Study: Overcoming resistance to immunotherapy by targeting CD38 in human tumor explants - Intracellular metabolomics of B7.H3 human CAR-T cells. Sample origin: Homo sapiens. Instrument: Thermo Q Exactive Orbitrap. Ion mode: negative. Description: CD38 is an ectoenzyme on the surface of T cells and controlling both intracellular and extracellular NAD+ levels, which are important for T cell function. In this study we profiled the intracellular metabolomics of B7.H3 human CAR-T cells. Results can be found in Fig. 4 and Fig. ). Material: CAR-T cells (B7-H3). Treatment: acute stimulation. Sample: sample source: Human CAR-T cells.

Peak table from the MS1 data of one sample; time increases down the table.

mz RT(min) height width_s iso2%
727.251 18.16 1.7e5 7 -
870.699 18.16 1.6e5 6 -
355.872 18.18 1.2e6 12 -
693.763 18.18 8.2e5 6 -
840.703 18.18 8.0e5 7 -
620.784 18.18 7.0e5 10 -
640.780 18.18 6.9e5 12 -
946.667 18.18 6.4e5 7 -
567.801 18.18 4.1e5 13 -
905.693 18.18 2.6e5 7 -
835.374 18.18 2.3e5 3 -
461.836 18.18 2.1e5 13 -
134.985 18.18 1.9e5 20 -
500.823 18.18 1.7e5 9 -
800.055 18.18 1.6e5 6 -
375.868 18.20 1.1e6 12 -
628.771 18.20 1.0e6 8 13
562.798 18.20 7.4e5 11 -
734.736 18.20 6.4e5 7 -
681.754 18.20 5.4e5 7 -
648.767 18.20 5.0e5 5 -
754.734 18.20 3.9e5 6 -
575.788 18.20 3.6e5 6 -
701.751 18.20 3.6e5 7 -
787.719 18.20 2.7e5 6 -
328.888 18.20 2.7e5 11 -
807.714 18.20 2.2e5 7 -
668.763 18.20 2.2e5 8 -
595.784 18.20 2.1e5 8 -
815.702 18.20 2.0e5 5 -
818.715 18.20 1.7e5 7 -
860.699 18.20 1.5e5 6 -
284.898 18.22 7.2e5 12 -
750.712 18.22 4.4e5 7 -
180.932 18.22 4.3e5 16 -
742.722 18.22 4.0e5 5 -
962.640 18.22 3.9e5 6 -
689.741 18.22 3.8e5 6 -
288.895 18.22 3.3e5 12 -
709.737 18.22 3.2e5 6 -
856.676 18.22 3.2e5 7 -
795.706 18.22 2.9e5 5 -
656.754 18.22 2.9e5 6 -
762.720 18.22 2.7e5 6 -
469.823 18.22 1.8e5 7 -
72.969 18.24 5.2e5 7 -
636.758 18.24 3.1e5 7 -
383.855 18.24 2.9e5 9 -
697.728 18.24 2.4e5 6 -
717.723 18.24 2.4e5 6 -
803.693 18.24 1.5e5 6 -
644.745 18.26 5.8e5 8 -
363.859 18.26 4.3e5 9 -
578.772 18.26 3.8e5 9 -
222.923 18.26 3.7e5 14 -
664.741 18.26 2.4e5 7 -
603.771 18.26 2.2e5 7 -
583.775 18.26 2.2e5 6 -
477.810 18.26 2.1e5 7 -
978.614 18.26 1.8e5 7 -
705.716 18.26 1.8e5 6 -
516.797 18.26 1.8e5 7 -
725.710 18.26 1.8e5 5 -
672.727 18.26 1.8e5 5 -
758.698 18.26 1.8e5 6 -
472.808 18.28 9.3e5 11 -
538.779 18.28 6.4e5 11 -
424.828 18.28 4.7e5 8 -
660.719 18.28 4.1e5 8 15
371.846 18.28 2.8e5 7 -
872.649 18.28 2.2e5 7 -
652.732 18.28 2.0e5 7 -
713.702 18.28 1.9e5 6 -
591.762 18.28 1.9e5 7 -
599.749 18.28 1.8e5 6 -
680.717 18.28 1.8e5 7 -
619.746 18.28 1.6e5 6 -
733.697 18.28 1.5e5 5 -
200.941 18.30 1.3e6 17 -
156.952 18.30 8.2e5 17 -
140.939 18.30 2.4e5 18 -
766.685 18.30 2.4e5 8 26
594.746 18.30 2.2e5 8 -
888.623 18.30 1.9e5 7 -
161.957 18.30 1.6e5 19 -
391.842 18.30 1.6e5 8 -
165.040 18.30 1.6e5 49 -
554.754 18.32 5.4e5 12 -
676.694 18.32 3.1e5 11 24
440.802 18.32 2.4e5 11 -
304.869 18.32 2.4e5 15 -
782.659 18.32 2.0e5 8 -
721.689 18.32 1.8e5 6 -
493.784 18.32 1.5e5 7 -
448.789 18.34 1.0e6 18 20
194.908 18.34 5.7e5 13 -
488.781 18.34 5.4e5 15 -
570.728 18.34 3.1e5 17 -
692.668 18.34 1.7e5 12 -
798.632 18.34 1.6e5 8 -
904.597 18.34 1.5e5 8 -
384.815 18.36 2.3e5 18 -
141.973 18.36 2.3e5 19 -
342.825 18.38 1.3e6 17 22
276.853 18.38 1.2e6 14 20
382.818 18.38 1.0e6 18 -
72.970 18.38 9.3e5 15 -
154.915 18.38 3.7e5 14 -
97.984 18.38 1.8e5 18 -
320.843 18.38 1.8e5 15 -
236.861 18.40 1.2e6 13 -
198.905 18.40 8.1e5 13 -
398.792 18.40 5.4e5 16 -
504.755 18.40 3.4e5 17 -
162.947 18.40 2.9e5 17 -
238.859 18.40 2.8e5 13 -
480.737 18.40 2.6e5 13 -
586.702 18.40 2.0e5 15 -
216.915 18.40 1.9e5 14 -
292.827 18.40 1.7e5 14 -
520.729 18.40 1.7e5 14 -
464.763 18.42 6.6e5 14 28
358.799 18.42 4.8e5 14 -
156.908 18.46 4.0e5 39 33
169.098 18.46 2.1e5 47 -
188.939 18.58 9.9e5 5 -
144.975 18.58 9.3e5 17 -
96.970 18.58 5.0e5 15 -
206.949 18.58 4.8e5 5 -
80.965 18.58 2.7e5 64 -
96.988 18.58 2.6e5 5 -
89.024 18.58 2.5e5 66 -
138.987 18.58 2.3e5 5 -
87.045 18.58 1.6e5 63 -
355.872 18.58 1.6e5 6 -
197.958 18.68 1.5e5 50 -
456.834 18.70 1.9e5 22 -
154.960 18.86 3.0e5 22 -
258.920 18.86 2.4e5 22 -
172.970 18.88 4.5e5 40 -
376.860 18.88 1.6e5 16 -
354.878 18.88 1.5e5 13 -
314.886 18.88 1.5e5 17 -
95.980 18.92 8.3e5 38 -
96.977 18.92 5.8e5 12 -
98.967 18.92 1.5e5 35 -
101.024 18.92 1.5e5 56 -
334.896 18.94 1.2e6 24 -
400.868 18.94 1.1e6 5 -
440.860 18.94 4.7e5 5 -
347.885 18.94 3.0e5 5 -
312.914 18.94 2.7e5 25 -
367.882 18.94 2.5e5 6 -
506.831 18.94 2.2e5 5 -
612.798 18.94 2.1e5 11 -
546.823 18.94 1.9e5 6 -
90.971 19.02 2.5e5 6 -
376.860 19.02 1.6e5 6 -
440.860 19.04 4.4e5 5 -
347.885 19.04 2.9e5 5 -
367.882 19.04 2.7e5 5 -
506.831 19.04 2.5e5 5 -
546.824 19.04 1.6e5 5 -
83.025 19.10 4.0e5 12 -
85.004 19.10 2.3e5 10 -
100.004 19.10 2.2e5 8 -
111.020 19.10 1.9e5 10 -
99.020 19.10 1.9e5 10 -
86.025 19.10 1.8e5 11 -
96.009 19.10 1.7e5 5 -
113.035 19.10 1.7e5 8 -
72.993 19.10 1.6e5 12 -
114.019 19.10 1.5e5 10 -
94.993 19.31 8.3e5 18 -
83.025 19.37 2.7e5 6 -
94.993 19.43 8.8e5 5 -
376.860 19.47 2.2e5 34 -
320.895 19.51 2.2e5 34 -
314.886 19.57 2.9e5 34 -
354.878 19.57 2.5e5 35 -
406.902 19.61 3.1e5 32 -
118.009 19.61 1.8e5 34 -
95.980 19.63 6.2e5 36 -
440.860 19.67 1.3e6 5 -
347.885 19.67 1.1e6 6 -
94.993 19.67 1.0e6 19 -
312.914 19.67 3.9e5 5 -
202.952 19.67 2.1e5 5 -
456.834 19.67 1.8e5 5 -
96.977 19.69 5.7e5 44 -
138.987 19.69 2.4e5 8 -
440.860 19.75 2.7e5 6 -
100.985 19.87 1.4e6 8 -
